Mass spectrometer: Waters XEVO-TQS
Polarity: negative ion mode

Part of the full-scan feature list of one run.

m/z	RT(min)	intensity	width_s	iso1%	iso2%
311.632	8.90	4.6e7	45	-	-
339.613	8.90	3.8e7	45	-	-
311.697	8.90	3.7e7	49	-	-
312.145	8.90	2.8e7	45	-	-
247.793	8.90	2.8e7	63	-	-
311.761	8.90	2.7e7	45	-	-
312.209	8.90	2.7e7	45	-	-
312.401	8.90	2.6e7	45	-	-
311.889	8.90	2.5e7	45	-	-
248.049	8.90	2.2e7	63	-	-
312.465	8.90	2.2e7	45	-	-
340.318	8.90	1.9e7	47	-	-
248.113	8.90	1.8e7	73	-	-
409.979	8.90	1.7e7	49	-	-
310.544	8.90	1.7e7	43	-	-
410.043	8.90	1.6e7	49	-	-
396.086	8.90	1.5e7	47	-	-
327.192	8.90	1.3e7	45	-	-
410.427	8.90	1.3e7	51	-	-
395.893	8.90	1.3e7	53	-	-
395.958	8.90	1.3e7	51	-	-
146.873	8.90	1.2e7	61	-	-
247.281	8.90	1.2e7	69	-	-
146.681	8.90	1.2e7	57	-	-
310.992	8.94	1.2e8	45	-	-
310.736	8.94	9.3e7	49	-	-
338.781	8.94	5.9e7	47	-	-
310.608	8.94	5.3e7	43	-	-
168.710	8.94	4.0e7	69	-	-
326.103	8.94	3.6e7	45	-	-
326.359	8.94	3.4e7	45	-	-
325.975	8.94	3.3e7	45	-	-
62.019	8.94	2.9e7	49	-	-
312.017	8.94	2.7e7	45	-	-
326.551	8.94	2.4e7	43	-	-
247.345	8.94	1.7e7	69	-	-
296.585	8.94	1.7e7	43	-	-
396.022	8.94	1.6e7	51	-	-
410.363	8.94	1.5e7	51	-	-
396.150	8.94	1.5e7	45	-	-
249.394	8.94	1.3e7	71	-	-
396.406	8.94	1.3e7	49	-	-
249.778	8.94	1.3e7	71	-	-
146.937	8.94	1.3e7	55	-	-
396.342	8.94	1.2e7	49	-	-
409.723	8.94	1.2e7	47	-	-
250.098	8.94	1.1e7	69	-	-
339.101	8.97	8.2e7	45	-	-
339.037	8.97	7.8e7	47	-	-
338.973	8.97	7.6e7	45	-	-
296.970	8.97	4.6e7	49	-	-
296.906	8.97	4.6e7	43	-	-
326.167	8.97	3.8e7	45	-	-
169.222	8.97	3.7e7	69	-	-
326.039	8.97	3.5e7	47	-	-
325.847	8.97	3.4e7	45	-	-
325.911	8.97	3.0e7	47	-	-
296.649	8.97	2.9e7	47	-	-
324.566	8.97	2.8e7	43	-	-
62.083	8.97	2.6e7	47	-	-
247.409	8.97	2.0e7	73	-	-
312.529	8.97	1.8e7	47	-	-
61.571	8.97	1.8e7	45	-	-
691.613	8.97	1.8e7	49	-	-
326.615	8.97	1.8e7	43	-	-
62.275	8.97	1.8e7	49	-	-
168.454	8.97	1.7e7	67	-	-
326.679	8.97	1.7e7	45	-	-
396.214	8.97	1.4e7	47	-	-
327.128	8.97	1.4e7	45	-	-
409.851	8.97	1.4e7	51	-	-
297.674	8.97	1.3e7	47	-	-
297.738	8.97	1.2e7	43	-	-
645.519	8.97	1.2e7	37	-	-
312.721	8.97	1.2e7	49	-	-
326.807	8.97	1.1e7	51	-	-
312.977	8.97	1.1e7	45	-	-
136.051	8.97	1.1e7	45	-	-
327.384	8.97	1.1e7	45	-	-
146.745	8.97	1.1e7	55	-	-
339.293	9.01	7.8e7	49	-	-
339.485	9.01	6.5e7	47	-	-
168.966	9.01	4.5e7	69	-	-
168.646	9.01	3.9e7	69	-	-
297.418	9.01	3.8e7	45	-	-
61.955	9.01	3.5e7	41	-	-
296.713	9.01	3.4e7	43	-	-
297.482	9.01	3.3e7	45	-	-
326.423	9.01	3.1e7	47	-	-
61.891	9.01	3.0e7	45	-	-
61.699	9.01	2.8e7	45	-	-
61.763	9.01	2.7e7	45	-	-
247.985	9.01	2.5e7	69	-	-
247.921	9.01	2.4e7	75	-	-
339.741	9.01	2.3e7	49	-	-
340.061	9.01	2.0e7	47	-	-
340.510	9.01	1.5e7	47	-	-
326.743	9.01	1.5e7	47	-	-
327.000	9.01	1.4e7	45	-	-
249.458	9.01	1.3e7	65	-	-
327.256	9.01	1.3e7	45	-	-
249.650	9.01	1.3e7	71	-	-
327.320	9.01	1.3e7	43	-	-
395.829	9.01	1.2e7	51	-	-
395.765	9.01	1.2e7	51	-	-
250.034	9.01	1.2e7	69	-	-
147.194	9.01	1.1e7	71	-	-
313.233	9.01	1.1e7	49	-	-
297.994	9.01	1.1e7	47	-	-
313.297	9.01	1.1e7	43	-	-
324.823	9.04	1.3e8	47	-	-
325.463	9.04	1.3e8	45	-	-
324.695	9.04	9.5e7	47	-	-
325.591	9.04	8.2e7	45	-	-
339.229	9.04	8.2e7	47	-	-
339.421	9.04	7.4e7	47	-	-
338.909	9.04	7.2e7	47	-	-
325.655	9.04	5.8e7	45	-	-
338.717	9.04	5.3e7	47	-	-
297.098	9.04	4.9e7	43	-	-
325.719	9.04	4.7e7	45	-	-
297.290	9.04	4.6e7	47	-	-
296.777	9.04	3.9e7	47	-	-
325.783	9.04	3.5e7	45	-	-
168.518	9.04	2.8e7	69	-	-
247.729	9.04	2.4e7	77	-	-
297.546	9.04	2.4e7	47	-	-
247.857	9.04	2.4e7	73	-	-
169.351	9.04	2.3e7	69	-	-
61.635	9.04	2.2e7	45	-	-
339.997	9.04	1.9e7	49	-	-
340.126	9.04	1.8e7	51	-	-
340.382	9.04	1.8e7	51	-	-
339.933	9.04	1.7e7	47	-	-
248.177	9.04	1.7e7	65	-	-
297.610	9.04	1.7e7	47	-	-
410.107	9.04	1.6e7	51	-	-
409.915	9.04	1.4e7	51	-	-
691.933	9.04	1.3e7	35	-	-
326.936	9.04	1.3e7	43	-	-
645.199	9.04	1.3e7	51	-	-
326.871	9.04	1.2e7	51	-	-
146.809	9.04	1.2e7	55	-	-
312.913	9.04	1.1e7	43	-	-
325.335	9.07	1.3e8	49	-	-
325.015	9.07	1.3e8	47	-	-
325.079	9.07	1.3e8	49	-	-
325.143	9.07	1.3e8	49	-	-
325.207	9.07	1.3e8	49	-	-
324.951	9.07	1.3e8	47	-	-
325.271	9.07	1.3e8	49	-	-
324.887	9.07	1.3e8	47	-	-
325.399	9.07	1.3e8	45	-	-
324.759	9.07	1.2e8	47	-	-
311.376	9.07	1.2e8	45	-	-
325.527	9.07	1.0e8	45	-	-
324.630	9.07	7.4e7	45	-	-
168.902	9.07	4.4e7	69	-	-
297.354	9.07	4.0e7	45	-	-
326.231	9.07	3.7e7	47	-	-
326.295	9.07	3.4e7	45	-	-
311.953	9.07	3.0e7	45	-	-
312.273	9.07	2.5e7	45	-	-
311.825	9.07	2.3e7	45	-	-
247.473	9.07	2.1e7	71	-	-
340.254	9.07	1.9e7	49	-	-
340.189	9.07	1.9e7	47	-	-
340.446	9.07	1.7e7	47	-	-
410.235	9.07	1.7e7	49	-	-
409.787	9.07	1.6e7	49	-	-
249.906	9.07	1.5e7	71	-	-
691.869	9.07	1.4e7	37	-	-
249.522	9.07	1.3e7	73	-	-
249.586	9.07	1.2e7	71	-	-
645.135	9.07	1.1e7	47	-	-
136.115	9.07	1.1e7	51	-	-
313.425	9.07	1.1e7	41	-	-
645.263	9.07	1.1e7	45	-	-
62.147	9.11	2.9e7	47	-	-
691.293	9.11	1.8e7	43	-	-
645.327	9.11	1.1e7	45	-	-
699.615	9.14	3.2e7	14	-	-
699.743	9.14	2.5e7	12	-	-
699.807	9.14	2.4e7	12	-	-
699.935	9.14	2.4e7	12	-	-
700.063	9.14	2.3e7	12	-	-
700.127	9.14	2.3e7	12	-	-
700.255	9.14	2.1e7	14	-	-
700.448	9.14	2.1e7	14	-	-
699.999	9.14	2.0e7	14	-	-
700.319	9.14	1.9e7	14	-	-
700.576	9.14	1.8e7	14	-	-
700.384	9.14	1.7e7	16	-	-
700.640	9.14	1.6e7	14	-	-
698.847	9.14	1.5e7	16	-	-
690.973	9.14	1.3e7	47	-	-
692.381	9.14	1.2e7	37	-	-
645.455	9.14	1.1e7	47	-	-
699.423	9.18	3.9e7	14	-	-
699.487	9.18	3.8e7	12	-	-
